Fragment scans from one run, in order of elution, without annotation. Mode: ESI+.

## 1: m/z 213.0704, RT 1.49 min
<121.027, 999>
<159.104, 249>
<155.114, 197>
<125.989, 195>
<121.009, 179>
<121.047, 154>
<195.062, 125>
<195.169, 75>
<164.978, 46>

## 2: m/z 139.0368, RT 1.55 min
<139.039, 999>
<95.048, 340>
<121.044, 191>
<121.025, 90>
<122.028, 77>
<98.057, 49>

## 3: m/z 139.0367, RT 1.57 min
<139.039, 999>
<95.048, 169>
<121.026, 109>
<116.962, 43>
<113.015, 34>

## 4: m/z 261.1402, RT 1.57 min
<132.101, 999>
<157.081, 488>
<198.106, 474>
<245.119, 442>
<206.136, 336>

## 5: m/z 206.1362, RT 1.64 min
<206.135, 999>
<188.085, 179>
<160.067, 159>
<152.104, 149>
<188.063, 77>
<165.107, 37>

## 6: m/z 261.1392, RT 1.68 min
<261.135, 999>
<132.102, 236>
<245.083, 156>
<221.032, 116>
<168.974, 104>
<237.982, 99>
<144.080, 88>
<103.040, 84>
<187.094, 78>
<213.085, 63>
<170.093, 54>
<115.053, 53>
<200.124, 37>
<237.939, 20>

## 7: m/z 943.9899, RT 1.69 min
<943.993, 999>
<800.925, 215>
<598.871, 205>
<693.066, 197>
<807.994, 140>
<470.063, 132>
<545.042, 122>
<609.031, 119>
<847.160, 119>
<661.985, 117>
<745.787, 109>
<848.676, 104>
<713.833, 101>
<719.020, 99>

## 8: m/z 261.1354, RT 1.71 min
<132.097, 999>
<223.079, 652>
<232.972, 584>
<218.973, 544>
<198.126, 380>
<196.980, 360>
<199.113, 190>

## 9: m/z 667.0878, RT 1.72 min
<622.029, 999>
<560.535, 133>
<595.868, 127>
<389.055, 126>
<455.316, 120>
<271.923, 96>
<228.120, 86>
<539.999, 86>
<624.033, 80>
<623.051, 79>
<243.997, 67>
<228.912, 58>
<394.974, 57>
<576.162, 56>

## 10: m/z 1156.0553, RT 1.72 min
<943.986, 999>
<235.057, 651>
<173.102, 257>
<226.107, 190>
<865.372, 185>
<239.009, 174>
<808.026, 157>
<477.122, 149>
<625.448, 146>
<663.675, 141>
<650.604, 138>
<318.818, 99>
<697.858, 75>
<236.751, 58>

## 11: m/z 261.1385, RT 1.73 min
<243.134, 999>
<85.026, 798>
<133.104, 637>
<114.041, 620>
<244.123, 596>
<216.166, 556>
<198.115, 483>
<132.100, 475>
<245.087, 443>
<199.097, 298>

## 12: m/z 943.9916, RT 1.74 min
<943.995, 999>
<652.796, 226>
<245.075, 220>
<739.563, 183>
<531.682, 174>
<228.125, 171>
<612.019, 158>
<742.203, 155>
<476.714, 152>
<567.940, 149>
<634.833, 146>
<908.529, 146>
<470.875, 136>
<744.744, 133>

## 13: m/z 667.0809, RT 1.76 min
<622.031, 999>
<477.992, 378>
<540.004, 247>
<331.952, 223>
<624.018, 196>
<311.939, 178>
<623.022, 178>
<280.133, 176>
<632.915, 148>
<349.987, 137>
<474.510, 137>
<344.001, 132>
<622.098, 122>
<331.123, 117>

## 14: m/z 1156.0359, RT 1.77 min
<943.983, 999>
<235.053, 623>
<600.988, 331>
<945.000, 290>
<921.150, 216>
<886.773, 207>
<745.274, 197>
<304.908, 191>
<945.975, 175>
<237.059, 165>
<231.167, 134>
<918.248, 108>
<896.983, 89>
<929.534, 73>

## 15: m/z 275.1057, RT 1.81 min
<107.068, 999>
<225.011, 758>
<162.047, 658>
<231.168, 558>

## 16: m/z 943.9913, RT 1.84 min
<944.004, 999>
<229.130, 530>
<670.059, 316>
<733.825, 311>
<286.117, 288>
<847.952, 246>
<297.207, 228>
<882.865, 223>
<464.114, 195>
<708.900, 149>
<785.679, 149>
<704.281, 135>
<788.602, 102>
<539.269, 51>

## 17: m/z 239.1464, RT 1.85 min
<239.144, 999>
<133.082, 329>
<89.059, 165>
<206.131, 91>
<151.094, 80>
<175.040, 67>
<177.109, 67>
<104.044, 67>
<195.116, 57>
<134.091, 45>
<223.115, 41>

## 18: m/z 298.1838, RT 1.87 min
<253.127, 999>
<298.185, 774>
<239.152, 332>
<254.129, 234>
<283.169, 212>
<239.239, 195>
<182.231, 187>
<87.036, 167>
<269.028, 146>
<98.970, 142>
<171.121, 139>
<257.250, 135>
<166.085, 131>
<263.212, 131>

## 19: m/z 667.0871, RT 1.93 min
<622.034, 999>
<420.115, 236>
<365.116, 213>
<438.819, 202>
<267.138, 181>
<539.998, 168>
<556.790, 158>
<645.410, 153>
<299.145, 151>
<215.079, 149>
<229.917, 145>
<484.120, 145>
<572.038, 138>
<292.918, 136>

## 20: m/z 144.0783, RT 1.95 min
<144.077, 999>
<115.053, 185>
<131.958, 143>
<126.163, 44>

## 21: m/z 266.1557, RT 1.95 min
<266.158, 999>
<130.085, 217>
<165.053, 199>
<183.093, 199>
<238.173, 166>
<120.082, 123>
<220.029, 115>
<167.208, 98>
<188.067, 92>
<215.130, 72>

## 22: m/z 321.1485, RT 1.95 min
<321.153, 999>
<319.130, 402>
<303.145, 376>
<168.000, 210>
<305.146, 152>
<260.142, 146>
<274.100, 101>
<240.028, 83>
<240.831, 61>
<148.061, 59>

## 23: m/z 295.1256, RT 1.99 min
<166.087, 999>
<295.122, 759>
<120.077, 708>
<186.095, 307>
<278.129, 297>
<167.085, 291>
<133.082, 199>
<165.043, 196>
<204.980, 171>
<293.180, 168>
<275.096, 152>
<205.094, 145>
<217.114, 136>
<233.094, 133>

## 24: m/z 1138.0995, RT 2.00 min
<217.095, 999>
<922.016, 253>
<144.087, 171>
<922.983, 154>
<796.479, 128>
<964.977, 122>
<923.985, 117>
<189.047, 114>
<1063.357, 107>
<661.578, 104>
<228.130, 100>
<1007.953, 100>
<707.477, 91>
<344.174, 84>

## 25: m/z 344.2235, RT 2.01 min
<344.225, 999>
<87.042, 468>
<212.169, 335>
<297.146, 294>
<95.043, 214>
<312.153, 185>
<104.052, 182>
<151.107, 167>
<298.162, 167>
<265.067, 165>
<300.129, 165>
<176.115, 156>
<342.201, 147>
<175.082, 141>

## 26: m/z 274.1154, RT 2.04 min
<257.150, 999>
<188.069, 277>
<246.055, 255>
<111.079, 243>
<144.082, 236>
<274.113, 230>
<255.204, 221>
<183.174, 202>
<220.040, 139>
<205.091, 117>
<258.162, 47>

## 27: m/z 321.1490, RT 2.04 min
<303.138, 999>
<319.134, 374>
<203.166, 249>
<215.203, 220>
<166.064, 164>
<190.123, 164>
<188.085, 162>
<234.058, 141>
<260.971, 104>
<302.292, 37>

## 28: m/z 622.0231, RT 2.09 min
<622.027, 999>
<250.906, 112>
<474.778, 112>
<540.013, 100>
<316.936, 89>
<619.762, 78>
<476.019, 77>
<217.045, 74>
<561.025, 73>
<373.956, 72>
<309.978, 70>
<331.952, 68>
<522.724, 68>
<496.015, 65>

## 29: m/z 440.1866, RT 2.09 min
<228.119, 999>
<229.123, 207>
<226.098, 116>
<236.125, 60>
<235.052, 56>
<227.101, 49>
<228.061, 49>
<301.124, 49>
<227.069, 44>
<415.125, 38>
<388.033, 35>
<437.730, 34>
<150.027, 30>

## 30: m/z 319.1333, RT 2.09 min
<319.136, 999>
<303.128, 171>
<261.132, 130>
<195.067, 117>
<171.097, 99>
<160.085, 97>
<175.114, 95>
<317.154, 89>
<189.070, 80>
<121.023, 79>
<310.057, 76>
<214.897, 74>
<176.096, 65>
<256.118, 58>

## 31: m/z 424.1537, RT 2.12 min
<235.055, 999>
<212.087, 713>
<213.088, 239>
<405.162, 176>
<129.098, 145>
<264.195, 114>
<223.984, 96>
<188.062, 88>
<155.013, 86>
<295.140, 85>
<211.093, 82>
<168.086, 79>
<208.069, 79>
<166.084, 77>

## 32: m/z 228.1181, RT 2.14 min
<228.117, 999>
<153.053, 106>
<151.069, 104>
<213.064, 68>
<149.057, 32>

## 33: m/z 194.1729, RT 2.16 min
<121.027, 999>
<135.041, 451>
<166.019, 440>
<133.043, 418>
<162.985, 315>

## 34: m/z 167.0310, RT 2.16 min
<167.031, 999>
<149.114, 301>
<149.018, 123>
<149.062, 114>
<117.089, 103>
<125.984, 95>
<123.040, 91>
<139.105, 76>
<84.960, 62>
<131.069, 56>
<149.968, 54>
<144.002, 46>
<131.106, 33>

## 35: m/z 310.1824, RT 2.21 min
<282.199, 999>
<291.053, 740>
<292.175, 685>
<273.066, 606>
<200.066, 527>
<227.084, 488>
<245.095, 480>
<255.145, 480>
<112.071, 440>
<95.072, 425>
<282.240, 409>
<240.149, 401>
<222.204, 378>
<248.805, 354>

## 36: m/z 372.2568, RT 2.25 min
<372.257, 999>
<327.200, 743>
<354.209, 299>
<133.086, 95>
<328.201, 87>
<336.200, 83>
<116.068, 58>
<326.213, 46>
<160.094, 42>
<355.210, 42>
<177.107, 41>
<337.220, 31>
<227.106, 30>
<204.127, 29>

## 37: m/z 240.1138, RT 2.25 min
<165.053, 999>
<166.063, 183>
<206.130, 165>
<101.057, 162>
<91.055, 141>
<109.066, 136>
<170.082, 125>
<132.098, 123>
<223.152, 117>
<187.109, 113>
<200.107, 108>
<95.088, 92>
<133.099, 36>

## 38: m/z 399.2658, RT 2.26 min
<354.210, 999>
<326.211, 405>
<204.124, 372>
<364.204, 285>
<336.193, 255>
<334.180, 227>
<383.156, 227>
<309.158, 212>
<143.030, 205>
<103.080, 200>
<195.080, 200>
<311.173, 180>
<160.092, 175>
<201.124, 175>

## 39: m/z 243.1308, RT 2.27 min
<243.129, 999>
<197.123, 419>
<86.094, 327>
<84.043, 210>
<155.067, 154>
<238.153, 114>
<113.054, 104>
<198.117, 84>
<197.152, 83>
<198.029, 46>

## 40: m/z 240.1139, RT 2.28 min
<165.051, 999>
<166.052, 340>
<158.091, 150>
<109.060, 139>
<170.090, 122>
<152.070, 113>

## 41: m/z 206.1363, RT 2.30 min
<206.135, 999>
<189.128, 175>
<170.112, 113>
<173.082, 74>
<188.119, 44>

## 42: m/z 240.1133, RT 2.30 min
<165.053, 999>
<135.118, 146>
<166.051, 104>
<105.029, 99>
<187.117, 98>
<129.062, 91>
<111.078, 85>
<113.056, 82>
<187.096, 73>

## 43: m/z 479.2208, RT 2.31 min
<315.174, 999>
<95.045, 313>
<385.070, 278>
<149.096, 257>
<125.060, 253>
<199.108, 236>
<365.237, 230>
<247.131, 216>
<131.083, 211>
<162.111, 211>
<175.151, 204>
<251.154, 204>
<187.111, 200>
<107.045, 195>

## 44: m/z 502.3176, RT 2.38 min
<502.321, 999>
<308.204, 183>
<226.133, 154>
<107.081, 133>
<158.116, 126>
<220.159, 114>
<183.119, 106>
<263.158, 98>
<385.150, 98>
<133.094, 96>
<260.144, 96>
<295.082, 93>
<432.072, 92>
<227.099, 90>

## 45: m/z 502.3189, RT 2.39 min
<502.317, 999>
<134.047, 245>
<457.279, 206>
<251.104, 204>
<299.105, 195>
<117.016, 191>
<118.085, 189>
<228.118, 189>
<280.162, 184>
<260.158, 182>
<360.178, 180>
<327.154, 175>
<465.155, 175>
<297.142, 167>

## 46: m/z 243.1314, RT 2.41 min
<243.129, 999>
<197.125, 489>
<132.100, 388>
<86.094, 299>
<227.108, 217>
<226.102, 131>
<196.094, 101>
<224.146, 73>
<225.119, 73>
<198.138, 73>
<157.071, 70>
<113.076, 56>
<109.100, 51>
<241.124, 50>

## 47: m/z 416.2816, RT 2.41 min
<416.282, 999>
<371.227, 315>
<398.233, 149>
<372.228, 100>
<204.119, 71>
<248.143, 44>
<133.083, 44>
<399.234, 41>
<89.060, 36>
<309.199, 35>
<370.233, 28>
<399.184, 28>
<381.238, 27>
<204.165, 26>

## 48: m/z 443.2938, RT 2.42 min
<398.237, 999>
<428.246, 495>
<234.131, 439>
<204.121, 411>
<424.211, 295>
<249.149, 290>
<340.121, 252>
<190.097, 238>
<322.190, 225>
<102.050, 214>
<228.058, 211>
<265.104, 208>
<337.201, 206>
<176.103, 200>

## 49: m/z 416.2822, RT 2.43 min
<416.283, 999>
<371.225, 487>
<372.233, 105>
<398.236, 83>
<133.084, 73>
<177.109, 63>
<221.138, 27>
<134.088, 24>
<400.240, 20>
<230.037, 18>
<104.043, 18>
<283.169, 17>
<285.058, 16>
<292.164, 15>

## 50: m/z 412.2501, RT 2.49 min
<262.165, 999>
<306.189, 193>
<219.135, 184>
<350.217, 171>
<370.244, 170>
<286.093, 156>
<410.325, 146>
<221.099, 139>
<398.234, 137>
<371.238, 134>
<159.087, 132>
<156.069, 129>
<327.201, 128>
<260.129, 125>

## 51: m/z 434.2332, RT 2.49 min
<434.233, 999>
<387.231, 129>
<197.087, 119>
<400.074, 115>
<432.292, 115>
<276.111, 111>
<150.051, 109>
<217.098, 106>
<312.062, 106>
<342.975, 101>
<209.081, 97>
<249.111, 94>
<432.265, 94>
<228.120, 90>

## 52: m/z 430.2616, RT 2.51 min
<430.261, 999>
<385.208, 457>
<228.120, 169>
<412.246, 75>
<177.114, 63>
<174.109, 61>
<191.092, 56>
<199.162, 53>
<202.009, 53>
<297.170, 52>
<235.112, 50>
<223.085, 47>
<367.199, 45>
<170.989, 44>

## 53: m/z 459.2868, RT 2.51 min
<442.264, 999>
<443.270, 204>
<248.146, 149>
<204.120, 130>
<160.096, 92>
<424.253, 90>
<292.177, 72>
<336.198, 63>
<444.262, 59>
<132.099, 50>
<308.192, 49>
<414.268, 44>
<116.072, 41>
<293.172, 33>

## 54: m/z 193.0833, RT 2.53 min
<193.083, 999>
<151.038, 320>
<135.044, 89>
<152.041, 38>
<108.041, 12>

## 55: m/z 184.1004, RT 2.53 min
<175.116, 999>
<151.037, 619>
<135.041, 115>
<116.071, 87>
<158.088, 75>
<159.968, 61>
<130.098, 61>
<152.041, 58>
<176.121, 58>
<97.967, 46>
<141.958, 43>
<81.077, 37>
<161.968, 34>

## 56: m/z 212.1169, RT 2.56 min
<212.117, 999>
<121.033, 376>
<138.098, 202>
<195.076, 174>
<193.117, 154>
<172.974, 149>
<152.106, 129>
<174.853, 118>
<173.073, 79>
<94.069, 39>

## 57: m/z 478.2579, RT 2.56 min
<478.263, 999>
<450.226, 68>
<147.115, 62>
<172.071, 58>
<440.270, 58>
<476.304, 57>
<461.233, 49>
<164.916, 46>
<457.925, 44>
<416.194, 42>
<119.046, 41>
<262.091, 41>
<352.132, 39>
<430.198, 39>

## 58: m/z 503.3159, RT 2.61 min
<486.291, 999>
<487.292, 359>
<204.122, 228>
<292.174, 222>
<160.094, 217>
<336.202, 187>
<380.224, 132>
<248.146, 101>
<306.184, 93>
<488.290, 85>
<458.301, 82>
<424.250, 55>
<437.230, 54>
<468.276, 54>

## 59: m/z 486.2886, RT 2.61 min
<486.290, 999>
<248.148, 437>
<160.095, 372>
<442.264, 339>
<292.177, 337>
<204.123, 240>
<336.204, 152>
<458.286, 111>
<255.133, 110>
<468.274, 103>
<459.296, 89>
<157.013, 85>
<424.250, 72>
<470.261, 70>

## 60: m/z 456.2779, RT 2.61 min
<262.155, 999>
<442.268, 977>
<306.191, 768>
<350.214, 652>
<456.272, 594>
<218.141, 434>
<115.033, 389>
<128.094, 373>
<255.128, 347>
<133.085, 308>
<412.240, 289>
<454.089, 280>
<318.108, 260>
<355.231, 260>

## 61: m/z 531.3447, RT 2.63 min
<486.289, 999>
<292.174, 555>
<248.146, 482>
<487.294, 344>
<336.198, 171>
<204.118, 167>
<293.188, 162>
<220.150, 154>
<278.161, 153>
<264.183, 121>
<468.269, 120>
<308.200, 115>
<234.133, 104>
<516.302, 104>

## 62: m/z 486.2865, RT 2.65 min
<294.175, 999>
<336.195, 986>
<484.258, 677>
<128.114, 664>
<284.194, 644>
<300.160, 637>
<115.035, 597>
<116.067, 584>
<397.218, 563>
<468.251, 563>
<248.151, 557>
<358.209, 510>
<361.183, 510>
<458.310, 510>

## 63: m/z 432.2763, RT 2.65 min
<228.119, 999>
<415.254, 906>
<432.279, 348>
<430.322, 319>
<177.098, 299>
<147.067, 278>
<416.213, 252>
<164.062, 250>
<174.107, 234>
<246.118, 234>
<371.221, 232>
<430.287, 227>
<199.073, 221>
<314.116, 219>

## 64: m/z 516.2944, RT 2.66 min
<500.301, 999>
<218.133, 364>
<499.280, 289>
<174.107, 282>
<394.243, 226>
<501.316, 215>
<350.215, 174>
<508.512, 174>
<395.247, 172>
<482.259, 165>
<516.294, 150>
<482.290, 143>
<215.061, 128>
<351.224, 126>

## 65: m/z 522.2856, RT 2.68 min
<522.287, 999>
<86.094, 42>
<261.129, 33>
<423.026, 26>
<286.153, 23>
<299.064, 23>
<517.848, 22>
<281.135, 21>
<349.186, 21>
<157.109, 19>
<503.287, 19>
<325.152, 19>
<413.138, 19>
<164.917, 18>

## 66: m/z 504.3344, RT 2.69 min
<504.337, 999>
<459.277, 234>
<133.083, 89>
<460.282, 80>
<177.111, 45>
<486.287, 43>
<461.280, 15>
<221.136, 14>
<89.058, 11>
<239.146, 10>
<351.211, 10>
<502.317, 9>
<327.198, 8>
<501.296, 8>

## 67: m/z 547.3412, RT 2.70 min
<530.316, 999>
<531.316, 263>
<204.121, 207>
<502.325, 136>
<500.297, 130>
<292.172, 123>
<248.147, 110>
<545.326, 98>
<532.319, 95>
<336.199, 89>
<380.229, 87>
<262.165, 82>
<424.248, 81>
<218.133, 63>

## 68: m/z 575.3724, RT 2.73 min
<530.314, 999>
<531.320, 430>
<292.173, 384>
<336.203, 301>
<380.223, 231>
<560.324, 167>
<204.123, 136>
<502.319, 104>
<220.153, 75>
<248.148, 75>
<202.115, 57>
<512.304, 52>
<559.306, 50>
<547.278, 48>

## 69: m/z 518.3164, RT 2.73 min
<518.317, 999>
<473.265, 186>
<500.299, 116>
<350.212, 93>
<133.083, 74>
<239.089, 73>
<218.132, 71>
<308.203, 60>
<262.161, 58>
<270.201, 55>
<500.332, 52>
<306.187, 50>
<319.920, 46>
<103.051, 42>

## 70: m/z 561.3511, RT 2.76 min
<544.331, 999>
<394.239, 371>
<545.334, 362>
<543.303, 340>
<262.165, 308>
<306.192, 299>
<218.138, 244>
<438.266, 218>
<350.212, 198>
<174.111, 195>
<482.293, 148>
<307.193, 146>
<351.215, 132>
<395.248, 92>

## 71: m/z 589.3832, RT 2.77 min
<574.341, 999>
<544.332, 492>
<306.189, 261>
<394.241, 228>
<350.212, 187>
<292.176, 179>
<248.148, 171>
<262.165, 166>
<545.337, 155>
<160.093, 141>
<380.229, 132>
<351.222, 129>
<424.245, 126>
<204.117, 124>

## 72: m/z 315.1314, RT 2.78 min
<315.133, 999>
<273.122, 138>
<170.086, 109>
<179.114, 108>
<295.153, 101>
<195.101, 95>
<138.089, 82>
<175.084, 81>
<246.000, 77>
<217.079, 75>
<95.082, 69>
<170.059, 69>
<168.071, 68>
<146.060, 67>

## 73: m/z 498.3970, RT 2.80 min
<453.343, 999>
<435.331, 175>
<322.249, 128>
<454.346, 112>
<455.344, 65>
<226.194, 62>
<323.250, 40>
<339.270, 34>
<172.096, 31>
<228.160, 31>

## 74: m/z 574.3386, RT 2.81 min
<574.346, 999>
<292.173, 291>
<380.226, 279>
<336.216, 109>
<438.266, 104>
<424.259, 104>
<248.151, 81>
<143.059, 81>
<160.097, 78>
<558.314, 78>
<572.169, 78>
<204.127, 75>
<271.063, 70>
<198.106, 69>

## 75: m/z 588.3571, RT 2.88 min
<588.360, 999>
<585.281, 821>
<262.165, 535>
<547.338, 438>
<586.290, 403>
<394.247, 395>
<306.189, 352>
<350.216, 350>
<482.292, 238>
<136.082, 196>
<438.274, 154>
<328.657, 139>
<204.190, 136>
<549.818, 131>

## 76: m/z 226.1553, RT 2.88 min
<226.156, 999>
<91.053, 136>
<135.098, 112>
<92.058, 83>
<209.072, 76>
<181.095, 57>

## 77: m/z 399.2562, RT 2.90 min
<133.083, 999>
<399.251, 833>
<344.220, 692>
<140.113, 452>
<205.138, 435>
<362.188, 427>
<161.118, 389>
<201.062, 384>
<363.144, 363>
<195.116, 354>
<184.027, 341>
<191.143, 329>
<206.146, 324>
<384.143, 320>

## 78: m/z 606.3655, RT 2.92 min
<606.369, 999>
<133.092, 247>
<561.336, 164>
<283.177, 160>
<157.050, 141>
<89.057, 129>
<586.331, 125>
<589.306, 125>
<604.344, 120>
<564.311, 119>
<349.189, 115>
<403.081, 112>
<590.363, 112>
<587.301, 109>

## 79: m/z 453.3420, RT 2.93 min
<453.336, 999>
<451.209, 552>
<128.069, 463>
<451.254, 406>
<209.160, 374>
<414.961, 358>
<307.173, 333>
<435.328, 317>
<190.054, 297>
<89.062, 288>
<258.074, 288>
<336.240, 288>
<374.244, 288>
<291.122, 276>

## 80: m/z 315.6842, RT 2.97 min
<89.057, 999>
<155.070, 874>
<267.166, 795>
<297.176, 730>
<209.127, 625>
<219.005, 579>
<298.187, 579>
<189.124, 559>
<233.118, 533>
<168.076, 526>
<157.013, 506>
<136.088, 467>
<126.054, 322>
<177.108, 276>

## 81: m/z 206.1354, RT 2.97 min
<206.138, 999>
<170.121, 204>
<161.093, 153>
<188.116, 103>

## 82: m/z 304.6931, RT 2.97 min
<89.056, 999>
<136.078, 786>
<155.095, 661>
<183.108, 655>
<177.115, 613>
<120.053, 606>
<151.115, 579>
<143.092, 544>
<182.119, 524>
<259.237, 510>
<87.041, 482>
<260.127, 475>
<243.169, 462>
<111.115, 420>

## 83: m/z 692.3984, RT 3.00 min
<692.401, 999>
<676.401, 751>
<350.209, 538>
<394.238, 495>
<438.262, 387>
<306.188, 321>
<482.294, 318>
<677.410, 286>
<483.298, 243>
<133.084, 182>
<351.216, 160>
<614.375, 151>
<675.384, 151>
<526.331, 133>

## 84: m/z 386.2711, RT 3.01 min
<369.250, 999>
<103.073, 416>
<357.185, 220>
<292.173, 218>
<381.227, 214>
<341.140, 172>
<129.091, 156>
<380.233, 150>
<89.054, 148>
<376.148, 132>
<135.082, 131>
<331.014, 125>
<137.094, 122>
<140.071, 122>

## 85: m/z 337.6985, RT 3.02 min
<133.084, 999>
<89.057, 948>
<166.088, 663>
<188.104, 619>
<177.109, 514>
<210.118, 476>
<262.165, 430>
<144.078, 369>
<319.197, 286>
<262.128, 281>
<329.688, 277>
<217.114, 246>
<329.194, 246>
<283.175, 221>

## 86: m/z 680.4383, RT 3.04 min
<680.440, 999>
<133.083, 122>
<109.063, 77>
<311.199, 67>
<177.111, 66>
<248.146, 66>
<499.745, 66>
<662.408, 64>
<321.141, 60>
<292.174, 58>
<178.116, 56>
<635.375, 56>
<602.287, 54>
<380.933, 50>

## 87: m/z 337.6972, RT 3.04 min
<87.040, 999>
<228.032, 888>
<123.089, 801>
<188.077, 785>
<208.130, 761>
<306.138, 738>
<329.686, 729>
<189.045, 714>
<88.887, 706>
<177.112, 674>
<329.183, 674>
<173.127, 658>
<89.058, 650>
<321.120, 626>

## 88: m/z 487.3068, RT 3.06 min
<133.085, 999>
<487.311, 919>
<177.109, 721>
<219.122, 434>
<292.164, 383>
<221.137, 316>
<288.990, 297>
<376.201, 278>
<446.190, 274>
<179.121, 271>
<235.143, 265>
<350.075, 243>
<367.276, 243>
<281.143, 236>

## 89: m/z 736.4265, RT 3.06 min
<736.431, 999>
<720.430, 505>
<733.498, 258>
<306.188, 241>
<734.481, 175>
<483.297, 165>
<133.083, 164>
<262.161, 158>
<721.478, 152>
<570.337, 140>
<438.270, 134>
<482.306, 127>
<308.203, 123>
<394.240, 123>

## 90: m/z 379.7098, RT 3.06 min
<218.139, 999>
<360.209, 972>
<264.164, 931>
<89.059, 918>
<355.109, 904>
<305.151, 817>
<378.165, 817>
<350.217, 662>
<114.092, 628>
<325.225, 628>
<261.125, 614>
<306.205, 614>
<118.046, 608>
<259.171, 601>

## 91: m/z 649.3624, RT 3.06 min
<647.288, 999>
<177.111, 938>
<235.116, 835>
<635.392, 766>
<462.940, 732>
<321.202, 725>
<411.281, 671>
<175.118, 650>
<221.133, 650>
<215.117, 588>
<391.167, 575>
<354.118, 561>
<647.343, 561>
<460.279, 547>

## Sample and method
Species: Homo sapiens
Instrument: maXis
Preparation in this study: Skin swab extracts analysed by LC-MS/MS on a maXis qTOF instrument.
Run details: material: skin swab extract
Data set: skin swabs
Accession: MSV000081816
